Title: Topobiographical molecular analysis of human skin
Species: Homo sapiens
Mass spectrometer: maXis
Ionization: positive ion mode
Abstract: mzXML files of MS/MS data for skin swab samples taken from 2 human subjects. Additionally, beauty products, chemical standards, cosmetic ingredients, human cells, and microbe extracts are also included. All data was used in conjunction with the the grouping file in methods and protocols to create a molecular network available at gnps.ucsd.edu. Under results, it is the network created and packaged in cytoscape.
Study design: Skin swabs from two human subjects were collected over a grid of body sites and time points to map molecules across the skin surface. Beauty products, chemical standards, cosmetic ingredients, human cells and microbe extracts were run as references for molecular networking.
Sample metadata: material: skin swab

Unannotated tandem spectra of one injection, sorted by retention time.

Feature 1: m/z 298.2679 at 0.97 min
above 30% of base peak: [257.247,258.252]
5-30%: [275.259,109.101,239.237,123.116,201.182,97.065,195.184,173.140,95.087,171.140,276.259,103.075]

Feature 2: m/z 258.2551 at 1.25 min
above 30% of base peak: [103.076,258.251,131.105]
5-30%: [178.176,219.208,117.090,125.097,205.185,121.103,173.152,201.050,201.189,101.059,163.077]

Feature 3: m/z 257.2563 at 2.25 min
above 30% of base peak: [255.239,149.131,191.166,163.146,102.022,215.214,95.050,145.053,119.081,237.220,239.078,239.201,133.101,207.133]

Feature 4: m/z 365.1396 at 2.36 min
above 30% of base peak: [365.137]
5-30%: [107.048,323.169,273.106,105.072,274.179,125.134,321.170,276.062]

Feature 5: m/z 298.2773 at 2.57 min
above 30% of base peak: [257.247,239.237]
5-30%: [275.260,258.249,240.243,296.149,237.228,109.103,191.106,256.890,283.176,237.256,259.240,289.051]

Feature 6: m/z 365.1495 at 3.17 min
above 30% of base peak: [137.056,309.163,149.058,152.120,193.084,225.120,225.024,295.130,307.149,267.153,363.138,363.261]

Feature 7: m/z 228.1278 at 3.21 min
above 30% of base peak: [149.060,105.034]
5-30%: [150.063,106.036,163.948,195.101]
below 5%: [181.158,151.113,192.102,93.070,184.127,191.117,208.102,95.050]

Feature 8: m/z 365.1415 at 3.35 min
above 30% of base peak: [363.212,149.028,252.129,334.732,167.109,167.073,258.048,191.075,153.087,303.145,325.037,363.171,119.086,176.983]

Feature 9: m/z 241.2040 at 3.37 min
above 30% of base peak: [241.206]
5-30%: [163.077,239.237,123.124,192.083,207.137,223.128,95.087,231.113,93.072,137.133,179.966,216.046,221.117]

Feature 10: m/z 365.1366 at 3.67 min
above 30% of base peak: [365.135]
5-30%: [249.155,363.185,245.117,335.060,285.130,335.173,203.104,243.150,107.048,227.057,267.152,195.114]

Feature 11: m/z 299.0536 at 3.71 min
above 30% of base peak: [297.057,299.053,257.248]
5-30%: [239.237,123.001,275.258,200.989,158.976,202.986,109.103,201.183,297.150,160.975,255.012]

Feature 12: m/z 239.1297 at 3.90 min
above 30% of base peak: [163.076,105.034]
5-30%: [164.078]
below 5%: [219.149,106.039,165.079,141.988,112.991,149.138,228.115]

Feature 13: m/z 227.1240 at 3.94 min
above 30% of base peak: [227.124]
5-30%: [191.147,207.952,130.974,95.085,223.102,145.924,169.060,115.939,132.954,181.969,214.055,135.117,180.174]

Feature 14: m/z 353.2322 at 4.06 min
above 30% of base peak: [353.230]
5-30%: [351.211,113.099,210.122,186.006,210.154,327.087,149.099,237.112,247.128,287.117,351.133,324.062]

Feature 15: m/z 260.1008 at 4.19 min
above 30% of base peak: [222.057,211.029,155.015,225.156,258.211,149.060,251.120,103.075,163.067,250.003,159.116,189.132,218.963,258.245]

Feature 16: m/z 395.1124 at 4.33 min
above 30% of base peak: [395.109]
5-30%: [380.088,393.294,195.104,201.171,133.087,393.212,123.041,195.126,157.103,295.218,177.089,335.143,185.077]

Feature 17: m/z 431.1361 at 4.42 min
above 30% of base peak: [431.134]
5-30%: [287.058,401.086,357.064,429.245,233.126,343.045,416.116]
below 5%: [322.047,391.239,428.210,157.071,186.078,218.060]

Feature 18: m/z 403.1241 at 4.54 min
above 30% of base peak: [256.077,370.097,401.123,296.072,329.061,241.071,357.062,299.053,343.087,346.102,312.064,177.055,282.056,354.076]

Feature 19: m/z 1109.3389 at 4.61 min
above 30% of base peak: [365.100,425.116]
5-30%: [767.228,395.074,707.204,366.103,768.229,367.099,769.238,350.074,335.050,410.099,383.108,349.076]

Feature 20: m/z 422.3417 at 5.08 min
above 30% of base peak: [422.338]
5-30%: [410.104,169.132,297.141,337.152,153.055,102.090,147.081,167.039,280.226,371.218,98.986,252.167,291.164]

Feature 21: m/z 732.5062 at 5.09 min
above 30% of base peak: [318.300]
5-30%: [319.304,316.322,317.324,282.275,437.190,300.289]
below 5%: [438.202,252.272,270.276,320.307,120.104,387.277,636.574]

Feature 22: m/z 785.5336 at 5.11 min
above 30% of base peak: [268.264,371.327]
5-30%: [372.330,269.266]
below 5%: [373.332,270.269,211.206]

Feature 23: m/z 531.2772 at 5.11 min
above 30% of base peak: [119.086]
5-30%: [133.065,263.124,116.084,120.088,529.348,511.019,510.009,508.515,177.086,401.124,105.071,193.109,376.071]

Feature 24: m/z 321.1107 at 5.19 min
above 30% of base peak: [321.110]
5-30%: [131.047,259.161,267.907,212.110,216.107]
below 5%: [227.122,109.098,319.228,226.081,267.139,305.073,107.044,123.082]

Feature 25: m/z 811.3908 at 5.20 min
above 30% of base peak: [417.189,418.193]
5-30%: [265.135,706.465,396.213,281.112,149.063,219.005,253.109,681.919,94.945,365.270,419.198,734.195]

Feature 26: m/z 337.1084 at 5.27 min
above 30% of base peak: [337.104]
5-30%: [335.218]
below 5%: [319.222,334.321,319.100,300.251,305.180,195.095,121.101,149.021,219.137,297.916]

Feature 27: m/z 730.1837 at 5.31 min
above 30% of base peak: [434.076,416.066,149.059]
5-30%: [435.079,105.034,197.013,730.180,419.247,387.250,417.071,179.001,415.283,199.018,215.026]

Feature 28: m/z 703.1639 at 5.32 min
above 30% of base peak: [407.057,409.053]
5-30%: [197.012,215.023,149.060,389.049,703.160,249.040,285.062,408.063,391.040,227.131,336.145,410.063]

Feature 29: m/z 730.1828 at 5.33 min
above 30% of base peak: [434.075,416.064]
5-30%: [105.034,730.185,149.060,215.026,435.078,197.011,417.062,337.099,415.045,438.080,436.072,403.956]

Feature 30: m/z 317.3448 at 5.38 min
above 30% of base peak: [149.060]
5-30%: [105.034,150.064,165.124,245.223]
below 5%: [119.088,155.147,282.255,264.235,97.101,137.100,161.132,167.008,246.235]

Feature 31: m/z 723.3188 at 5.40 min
above 30% of base peak: [337.104]
5-30%: [338.110,339.250,410.196,339.108,409.198,719.440,226.166,225.174,645.316,168.079,337.060,93.069,335.225]

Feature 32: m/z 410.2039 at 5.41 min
above 30% of base peak: [410.203]
5-30%: [147.112,167.113,191.103,299.239,325.112,326.670,213.035,376.241,377.233,107.085,158.002,183.060,216.122]

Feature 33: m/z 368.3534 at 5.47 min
above 30% of base peak: [368.351,366.138]
5-30%: [311.125,132.093,239.177,348.253,170.051,227.132,145.068,157.066,201.207,365.142,267.169,307.108]

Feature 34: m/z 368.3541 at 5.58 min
above 30% of base peak: [368.352]
5-30%: [366.138]
below 5%: [102.095,268.284,308.304,151.150,240.103,139.117,173.048,341.260,120.102,200.179,289.314,336.758]

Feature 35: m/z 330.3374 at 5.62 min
above 30% of base peak: [330.335,149.060]
5-30%: [163.076,105.034,150.065,91.055,174.979,233.188,289.967,138.141,101.070,225.048,279.241,241.155]

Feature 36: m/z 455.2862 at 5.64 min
above 30% of base peak: [455.282]
5-30%: [266.111,267.110,313.171,239.161,323.208,306.107,397.294,367.180,381.077,235.095,311.145,439.723,187.095]

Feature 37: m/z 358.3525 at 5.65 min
above 30% of base peak: [296.296,297.297]
5-30%: [163.077,358.352,356.387,105.035,356.347,298.304,339.294]
below 5%: [331.196,299.146,169.124,184.086,316.205]

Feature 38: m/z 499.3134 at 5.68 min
above 30% of base peak: [499.310]
5-30%: [184.072,496.330,182.115,252.131,125.005,149.099,343.217,152.124,465.132,137.028,479.333,497.347,318.177]

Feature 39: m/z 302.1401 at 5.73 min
above 30% of base peak: [163.076,105.034]
5-30%: [164.080,113.059,121.101,258.099,259.090,282.240,95.082,159.003,193.123,201.125,297.097,266.263]

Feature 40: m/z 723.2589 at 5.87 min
above 30% of base peak: [381.111,385.270]
5-30%: [382.112,383.109,386.265,335.187,379.236,411.134,431.127,365.038,469.852]
below 5%: [138.092,196.091,207.056]

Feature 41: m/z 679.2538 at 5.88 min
above 30% of base peak: [365.134,337.105]
5-30%: [338.108,366.140,337.236,354.225,473.237,338.050,630.649,261.117,441.238,373.189,338.190,345.163]

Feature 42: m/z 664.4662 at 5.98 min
above 30% of base peak: [664.462,365.139]
5-30%: [647.441,366.140,648.445,233.193,177.113,607.396,535.317,105.040,225.021,452.328,110.108,206.036]

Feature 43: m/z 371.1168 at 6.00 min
above 30% of base peak: [163.077,371.113,105.034]
5-30%: [283.263,369.391,295.053,109.103,369.351,161.132,208.010,369.118,244.221,206.967,334.018]

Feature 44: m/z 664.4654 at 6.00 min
above 30% of base peak: [365.136]
5-30%: [664.461,105.033,366.144,96.090,198.117,371.106,163.074,307.118,237.225,271.069,284.331,413.183,164.084]

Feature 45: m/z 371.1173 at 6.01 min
above 30% of base peak: [163.076,105.034,371.118]
5-30%: [164.080,106.037,253.019,357.041,293.030,354.337]
below 5%: [310.098,353.043,369.103,337.736,319.021]

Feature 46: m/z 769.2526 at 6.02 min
above 30% of base peak: [427.106,445.114]
5-30%: [215.023,105.033,428.110,429.120,197.011,430.112,163.076,335.216,365.138,446.179,540.234,180.008]

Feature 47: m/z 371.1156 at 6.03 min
above 30% of base peak: [163.076,105.035,371.115]
5-30%: [164.080,310.091,253.018,309.094,147.117,313.053,102.096,173.098,295.044,311.062,353.265]

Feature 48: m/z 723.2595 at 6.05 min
above 30% of base peak: [381.110]
5-30%: [382.113,383.111]
below 5%: [365.132,379.155,384.116]

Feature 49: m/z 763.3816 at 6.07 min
above 30% of base peak: [421.231]
5-30%: [422.235,365.135,146.984,321.145,366.134,221.055]
below 5%: [423.100,437.087,435.088,239.152,245.081,727.298,163.074]

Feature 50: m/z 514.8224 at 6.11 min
above 30% of base peak: [227.201,514.822,504.332,506.308,512.342,512.843]
5-30%: [228.203,503.825,481.352,506.801,177.113,391.187,504.837,508.089]

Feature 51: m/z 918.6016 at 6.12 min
above 30% of base peak: [789.990,227.201,677.976,918.598,565.963,321.929]
5-30%: [453.946,247.931,791.001,341.937,657.977,250.913,454.932,319.935]

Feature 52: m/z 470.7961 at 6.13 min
above 30% of base peak: [227.200,470.790]
5-30%: [462.782,462.279,228.203,460.304,468.307,229.205,393.162,202.111,453.302,185.139,460.807,261.116]

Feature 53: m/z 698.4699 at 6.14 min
above 30% of base peak: [227.201,698.466,681.443]
5-30%: [399.173,228.206,682.443,163.076,683.445,400.190,365.138,499.276,149.096,349.193,401.178]

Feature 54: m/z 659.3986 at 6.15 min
above 30% of base peak: [659.397]
5-30%: [365.136,366.142,208.133,221.152,581.459,217.067,175.118,321.218,376.723,377.218,453.326,639.433,183.108]

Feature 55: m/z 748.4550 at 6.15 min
above 30% of base peak: [748.446]
5-30%: [746.494,297.240,547.280,695.463,365.205,548.280,252.082,279.211,289.189,745.439,431.230,133.105,658.454]

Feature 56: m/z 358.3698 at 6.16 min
above 30% of base peak: [358.368,163.076,105.034]
5-30%: [356.373,164.076,325.327,109.078,99.083,297.299,355.401]
below 5%: [107.069,290.032,324.325,326.321]

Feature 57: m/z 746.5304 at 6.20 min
above 30% of base peak: [227.200,746.522]
5-30%: [729.502,228.202,407.357,255.221,241.142,572.333,730.514,619.395,389.224,232.138,251.044,257.193]

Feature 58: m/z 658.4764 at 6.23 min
above 30% of base peak: [227.201,658.472,641.450]
5-30%: [228.205,383.202,642.450,656.500,398.111,271.220,643.448,133.088,639.472,655.370,301.147]

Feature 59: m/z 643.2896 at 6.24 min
above 30% of base peak: [365.136]
5-30%: [367.106,366.139,227.200,133.088,255.233,381.118,228.201,480.261]
below 5%: [287.700,430.372,149.029,227.057,592.301]

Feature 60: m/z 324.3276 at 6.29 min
above 30% of base peak: [324.327]
5-30%: [285.279,177.126,301.061]
below 5%: [180.145,213.122,231.031,267.270,135.117,148.074,218.046,233.121,109.105,253.150]

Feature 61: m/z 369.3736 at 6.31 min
above 30% of base peak: [324.327,325.329]
5-30%: [327.203,136.122,165.064,326.337,206.130]
below 5%: [106.090,214.005,307.280,97.065,303.675,345.211,227.129]

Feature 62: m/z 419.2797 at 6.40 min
above 30% of base peak: [419.275]
5-30%: [163.075,164.081,298.239,391.199,143.108,399.230,105.040,137.003,140.978,267.227,331.220,401.210]
below 5%: [141.087]

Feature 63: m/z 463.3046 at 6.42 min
above 30% of base peak: [463.301]
5-30%: [177.111,283.176,399.270,460.304,386.780,155.099,193.128,271.258,301.171,127.036,362.221,221.143,309.189]

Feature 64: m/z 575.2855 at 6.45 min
above 30% of base peak: [575.283]
5-30%: [149.059,163.074,573.401]
below 5%: [471.332,399.147,105.029,349.187,386.248,572.381,495.320,539.001,232.126,305.729]

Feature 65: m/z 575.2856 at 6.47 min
above 30% of base peak: [575.282]
5-30%: [163.075,142.938,265.104,243.121,495.319]
below 5%: [455.341,456.333,471.325,149.058,383.273,451.299,319.225,195.061]

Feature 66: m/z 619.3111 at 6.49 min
above 30% of base peak: [619.308]
5-30%: [499.361,195.067,616.485,617.175]
below 5%: [133.086,265.101,516.318,237.076,617.350,221.144,284.126,145.017,239.084]

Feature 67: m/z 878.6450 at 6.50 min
above 30% of base peak: [878.636]
5-30%: [861.599,724.861,309.170,563.856,862.621,350.132,117.085,244.208,506.203,214.043,303.172,874.749,248.032]

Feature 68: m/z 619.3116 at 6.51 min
above 30% of base peak: [619.311]
5-30%: [499.358,239.084,500.362]
below 5%: [515.360,195.060,309.126,615.481,243.119,265.105,237.069,616.500,241.099,245.936]

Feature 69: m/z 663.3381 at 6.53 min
above 30% of base peak: [663.335]
5-30%: [543.386,544.386,660.522]
below 5%: [659.520,142.938,495.325,545.389,133.087,287.151,283.110,499.371,561.399,562.400]

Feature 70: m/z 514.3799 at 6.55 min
above 30% of base peak: [514.378,505.864,506.366]
5-30%: [133.086,508.342,177.113,506.876,512.417,333.184,417.239,414.761,507.375,512.372,227.236]

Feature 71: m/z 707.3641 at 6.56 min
above 30% of base peak: [707.363]
5-30%: [587.411,365.137,703.542,588.413,704.539,606.427]
below 5%: [366.138,195.060,605.421,543.390,628.466,686.524,239.089]

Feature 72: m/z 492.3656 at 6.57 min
above 30% of base peak: [483.850,492.364,484.352,486.326]
5-30%: [486.832,392.751,484.855,265.168,395.225,133.088,177.113,485.351,489.324,384.233]

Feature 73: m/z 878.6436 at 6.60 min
above 30% of base peak: [878.642,781.525]
5-30%: [782.539,133.081,862.615,783.523,763.522,777.579,861.616]
below 5%: [365.262,533.743,354.214,666.688,428.135]

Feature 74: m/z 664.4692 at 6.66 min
above 30% of base peak: [664.467,365.137]
5-30%: [325.199,366.139,660.516,326.200,470.339]
below 5%: [662.522,629.411,659.970,429.218,463.277,647.369,106.073]

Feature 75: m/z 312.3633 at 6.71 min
above 30% of base peak: [312.362]
below 5%: [149.059,287.023,229.993,277.220,246.082,169.158,132.091,285.942,310.134,182.119]

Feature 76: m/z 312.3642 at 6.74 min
above 30% of base peak: [312.363]
below 5%: [239.237,310.151,179.002,226.078,135.050,151.150,150.142,195.140,196.060,221.227,295.194,310.347,209.040]

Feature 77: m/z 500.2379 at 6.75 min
above 30% of base peak: [177.092]
5-30%: [105.034,178.093,377.197]
below 5%: [378.205,123.045,438.186,107.046,498.357,445.336,256.238,463.336,185.120,497.337]

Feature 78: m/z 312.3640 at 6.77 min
above 30% of base peak: [312.363]
below 5%: [249.984,203.178,149.059,243.128,310.356]

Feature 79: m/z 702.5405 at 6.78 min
above 30% of base peak: [702.535]
5-30%: [685.512,686.516,694.945]
below 5%: [503.307,177.114,133.088,700.517,221.143,353.217,687.517,261.116,298.170,398.259]

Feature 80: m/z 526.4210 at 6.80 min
above 30% of base peak: [509.405,327.202]
5-30%: [510.410,133.087,177.112,328.205,283.173,221.139,315.289,183.209]
below 5%: [309.195,511.406,227.242,134.090]

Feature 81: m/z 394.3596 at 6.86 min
above 30% of base peak: [195.122,377.327]
5-30%: [133.086,378.330,177.112,196.126,151.095]
below 5%: [183.206,185.212,197.140,251.120,134.093,185.930,233.100]

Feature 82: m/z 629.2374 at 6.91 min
above 30% of base peak: [629.236]
5-30%: [261.107,163.076,367.134,137.133,431.390,413.376,195.053,106.036,233.221,563.030,371.233,415.261,417.262]

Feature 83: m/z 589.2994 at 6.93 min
above 30% of base peak: [589.299]
5-30%: [569.373,551.365,546.359,469.357,380.306,509.341,239.086,287.142,300.134,470.354,210.036,362.804,485.348]

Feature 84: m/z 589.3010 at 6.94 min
above 30% of base peak: [589.301]
5-30%: [195.062,551.362,485.344,569.369,587.288,221.069,470.349,546.359,282.132,371.295,569.422,587.411]
below 5%: [210.117]

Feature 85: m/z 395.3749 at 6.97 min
above 30% of base peak: [195.122,377.326,378.331]
5-30%: [196.131,145.102,173.127,133.090,119.088,275.274,247.241,143.082,157.101,159.114,117.073]

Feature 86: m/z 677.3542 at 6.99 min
above 30% of base peak: [677.347]
5-30%: [365.138,557.398,675.474,142.943,639.140,189.050,243.172,294.037,630.963,135.043,426.713,355.202,166.051]

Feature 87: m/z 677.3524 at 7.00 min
above 30% of base peak: [677.353]
5-30%: [557.405,265.119,558.412,366.142,531.398,559.944,152.942,484.408,675.149,142.935,151.111,169.101,283.276]

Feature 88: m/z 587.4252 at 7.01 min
above 30% of base peak: [587.426]
5-30%: [133.085,579.404,581.900,578.915,124.081,579.905,584.829,134.091,143.101,217.105,311.208,393.349,585.868]

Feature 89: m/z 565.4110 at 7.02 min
above 30% of base peak: [565.411]
5-30%: [556.893,557.895,562.364,557.406,133.086,556.942,177.118,243.150,377.221,533.325,559.858,365.281,556.836]

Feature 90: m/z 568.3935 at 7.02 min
above 30% of base peak: [565.410,566.417,565.912,568.386]
5-30%: [133.087,565.727,566.454,334.194,557.399,565.632,458.773,461.264,565.684,124.082]

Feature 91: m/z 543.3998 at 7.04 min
above 30% of base peak: [543.399]
5-30%: [534.885,535.386,537.862,540.388,519.010,537.354,117.091]
below 5%: [525.368,535.882,133.085,539.680,421.231,222.143]
